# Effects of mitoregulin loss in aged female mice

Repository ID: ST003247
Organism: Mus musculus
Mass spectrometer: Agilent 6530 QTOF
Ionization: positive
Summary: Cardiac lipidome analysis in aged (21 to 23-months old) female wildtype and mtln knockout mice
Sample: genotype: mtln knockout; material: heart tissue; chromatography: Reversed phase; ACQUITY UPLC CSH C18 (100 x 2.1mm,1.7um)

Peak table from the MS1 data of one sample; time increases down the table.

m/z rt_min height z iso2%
316.321 13.50 6.8e3 - -
356.349 13.51 2.1e3 - -
913.785 13.52 5.5e3 - -
855.741 13.52 2.5e3 - -
1041.796 13.52 1.8e3 - -
940.818 13.53 1.0e4 - -
881.752 13.53 6.0e3 1 -
901.465 13.56 1.5e4 - -
186.059 13.56 1.4e4 - -
913.800 13.56 5.5e3 - -
939.805 13.57 7.6e3 - -
906.756 13.57 7.1e3 - -
986.879 13.57 5.2e3 - -
1068.818 13.57 2.3e3 - -
224.129 13.58 2.9e3 - -
1003.823 13.58 2.2e3 - -
195.122 13.59 1.7e4 1 -
910.789 13.59 1.5e4 - -
1001.836 13.62 8.7e3 1 -
256.176 13.62 4.4e3 - -
979.840 13.63 1.3e4 - -
217.105 13.63 5.0e3 - -
808.738 13.63 4.8e3 1 -
917.696 13.63 3.8e3 1 -
651.030 13.63 3.1e3 2 -
943.710 13.64 1.7e4 1 -
1004.857 13.65 1.2e4 1 -
997.881 13.65 9.5e3 - -
369.350 13.66 2.5e4 1 -
1022.879 13.66 3.0e3 - -
648.457 13.66 1.7e3 1 -
990.833 13.68 2.2e3 1 -
1044.889 13.69 7.7e3 1 -
918.840 13.69 6.6e3 1 -
1024.831 13.69 2.8e3 - -
1423.026 13.69 2.6e3 1 39
944.861 13.70 2.6e4 - -
1058.906 13.70 5.1e3 1 -
839.711 13.70 2.7e3 1 -
835.608 13.70 1.8e3 - -
